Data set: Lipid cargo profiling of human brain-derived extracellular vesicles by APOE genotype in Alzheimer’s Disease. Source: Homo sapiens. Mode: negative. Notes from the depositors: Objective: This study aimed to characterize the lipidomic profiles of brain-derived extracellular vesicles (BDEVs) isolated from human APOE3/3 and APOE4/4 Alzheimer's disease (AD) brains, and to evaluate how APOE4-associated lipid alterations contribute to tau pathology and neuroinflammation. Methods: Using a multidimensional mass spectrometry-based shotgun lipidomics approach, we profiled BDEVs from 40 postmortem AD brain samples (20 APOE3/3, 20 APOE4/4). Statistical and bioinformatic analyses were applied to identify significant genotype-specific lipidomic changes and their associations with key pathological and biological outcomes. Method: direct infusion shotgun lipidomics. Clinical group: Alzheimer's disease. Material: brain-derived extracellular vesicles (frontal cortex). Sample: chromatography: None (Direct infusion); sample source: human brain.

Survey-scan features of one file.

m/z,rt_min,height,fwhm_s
888.568,0.50,1.8e5,5
918.667,0.50,1.6e5,14
837.584,0.55,1.7e5,48
859.535,0.55,1.4e5,5
800.546,0.71,4.5e5,95
796.516,0.71,1.8e5,63
812.547,0.78,5.6e5,95
772.552,0.78,1.8e5,20
849.549,0.89,3.8e5,96
759.520,0.89,2.6e5,63
758.535,0.92,5.6e5,90
815.566,0.92,4.1e5,90
803.565,0.92,2.4e5,71
841.581,0.92,2.0e5,63
853.581,0.92,1.6e5,34
786.531,0.96,2.3e6,95
790.554,0.96,1.3e6,95
702.517,0.96,4.9e5,95
728.013,0.96,1.4e5,18
867.597,0.97,1.3e5,8
796.562,0.98,3.2e5,16
672.272,0.99,3.4e5,95
785.555,0.99,2.8e5,95
754.540,0.99,2.3e5,71
888.567,0.99,2.0e5,38
814.526,0.99,1.5e5,55
812.582,1.04,1.3e5,55
872.843,1.11,1.5e5,42
786.568,1.27,2.3e5,90
776.558,1.28,1.4e5,31
811.533,1.29,3.3e5,90
832.551,1.29,3.0e5,90
817.536,1.30,1.7e5,19
822.529,1.32,1.9e5,18
712.990,1.32,1.3e5,24
850.561,1.33,1.8e5,48
684.589,1.36,3.9e5,19
796.562,1.36,3.6e5,16
798.553,1.37,1.5e5,17
738.504,1.37,1.4e5,14
941.807,1.41,2.3e5,17
806.534,1.41,2.0e5,12
745.560,1.44,1.4e5,16
600.514,1.46,5.4e6,24
824.575,1.46,4.0e5,40
821.569,1.46,2.6e5,17
872.677,1.55,2.4e5,4
888.567,1.55,1.9e5,16
796.562,1.56,2.7e5,3
721.504,1.56,1.9e5,5
808.932,1.56,1.7e5,22
992.925,1.56,1.3e5,10
887.850,1.57,1.3e5,24
872.677,1.64,2.0e5,20
850.562,1.64,1.4e5,6
824.576,1.65,2.8e5,5
601.517,1.66,2.2e6,20
682.592,1.66,1.4e6,20
598.498,1.66,1.4e6,20
902.641,1.66,1.3e6,19
890.640,1.66,9.6e5,19
671.269,1.66,9.4e5,20
824.546,1.66,7.1e5,5
747.520,1.66,7.0e5,20
857.520,1.66,6.4e5,20
932.652,1.66,6.0e5,19
863.567,1.66,5.3e5,19
773.535,1.66,4.9e5,20
920.652,1.66,4.9e5,19
771.534,1.66,4.4e5,19
817.581,1.66,4.3e5,19
893.624,1.66,4.3e5,19
775.550,1.66,4.1e5,19
878.605,1.66,3.8e5,4
852.577,1.66,3.3e5,16
858.661,1.66,3.3e5,20
861.551,1.66,3.2e5,19
847.554,1.66,2.8e5,19
886.609,1.66,2.8e5,5
844.564,1.66,2.8e5,19
740.502,1.66,2.7e5,20
832.551,1.66,2.7e5,5
876.671,1.66,2.7e5,7
920.927,1.66,2.4e5,27
684.609,1.66,2.4e5,20
785.555,1.66,2.3e5,19
808.932,1.66,2.2e5,18
806.548,1.66,2.1e5,16
862.637,1.66,2.1e5,20
721.504,1.66,2.1e5,5
865.656,1.66,2.0e5,7
854.936,1.66,1.9e5,37
852.507,1.66,1.9e5,4
848.654,1.66,1.8e5,4
905.659,1.66,1.8e5,19
778.540,1.66,1.7e5,13
889.674,1.66,1.7e5,20
764.558,1.66,1.6e5,5
728.525,1.66,1.6e5,4
739.534,1.66,1.5e5,14
795.598,1.66,1.4e5,4
604.952,1.66,1.4e5,11
812.510,1.66,1.4e5,20
739.511,1.66,1.3e5,5
602.510,1.67,1.6e6,20
811.533,1.67,3.1e5,4
759.519,1.67,2.7e5,19
931.521,1.67,2.4e5,19
654.949,1.67,2.4e5,37
726.503,1.67,2.2e5,19
767.544,1.67,2.2e5,4
696.608,1.67,2.0e5,7
820.934,1.67,2.0e5,20
558.334,1.67,2.0e5,5
888.568,1.67,1.9e5,19
588.495,1.67,1.8e5,13
762.522,1.67,1.8e5,4
892.535,1.67,1.7e5,4
686.271,1.67,1.6e5,19
844.536,1.67,1.6e5,4
849.663,1.67,1.6e5,7
634.950,1.67,1.6e5,5
564.331,1.67,1.4e5,21
674.486,1.67,1.4e5,19
744.520,1.67,1.4e5,4
710.624,1.67,1.3e5,14
692.944,1.77,5.6e5,36
717.942,1.77,1.6e5,6
760.443,1.77,1.4e5,26
567.951,1.78,1.7e5,14
580.965,1.78,1.6e5,36
872.843,1.78,1.4e5,15
691.946,1.78,1.4e5,21
726.441,1.81,1.5e5,21
690.946,1.85,1.5e5,31
876.432,1.85,1.3e5,48
643.449,1.86,1.8e5,14
693.446,1.86,1.6e5,35
590.953,1.86,1.4e5,30
905.624,1.87,9.2e5,19
559.954,1.87,6.5e5,42
659.948,1.87,5.0e5,33
775.937,1.87,3.8e5,16
842.935,1.87,3.6e5,36
904.656,1.87,3.5e5,20
836.581,1.87,3.5e5,19
768.569,1.87,3.5e5,15
725.939,1.87,3.4e5,37
816.533,1.87,3.3e5,19
777.567,1.87,3.3e5,19
875.931,1.87,3.2e5,35
892.932,1.87,3.1e5,16
908.643,1.87,3.0e5,13
809.939,1.87,2.6e5,14
858.929,1.87,2.3e5,17
794.602,1.87,2.2e5,19
786.568,1.87,2.2e5,19
754.943,1.87,2.2e5,44
667.945,1.87,2.2e5,12
797.567,1.87,2.1e5,15
762.567,1.87,2.1e5,7
801.549,1.87,2.1e5,19
775.534,1.87,1.9e5,19
617.948,1.87,1.8e5,25
554.955,1.87,1.7e5,37
914.641,1.87,1.7e5,15
593.452,1.87,1.6e5,23
810.567,1.87,1.6e5,19
608.954,1.87,1.6e5,14
634.949,1.87,1.6e5,33
745.504,1.87,1.5e5,14
604.517,1.87,1.5e5,7
862.555,1.87,1.5e5,7
806.534,1.87,1.5e5,14
853.581,1.87,1.4e5,16
641.949,1.87,1.4e5,21
867.597,1.87,1.4e5,19
833.520,1.87,1.3e5,13
891.928,1.87,1.3e5,15
862.610,1.87,1.3e5,19
592.950,1.87,5.5e5,29
767.521,1.87,3.3e5,19
908.926,1.87,2.8e5,17
584.953,1.87,2.3e5,17
793.537,1.87,1.9e5,13
560.455,1.87,1.8e5,32
610.452,1.87,1.7e5,32
684.946,1.87,1.6e5,14
704.946,1.87,1.5e5,4
986.918,1.87,1.3e5,21
709.945,1.90,4.1e5,16
576.955,1.90,3.7e5,37
942.928,1.90,2.6e5,15
625.945,1.90,2.4e5,17
658.952,1.90,1.3e5,21
743.443,2.01,1.7e5,34
609.951,2.02,6.3e5,42
925.928,2.03,2.7e5,41
991.920,2.03,1.7e5,15
758.936,2.03,1.6e5,9
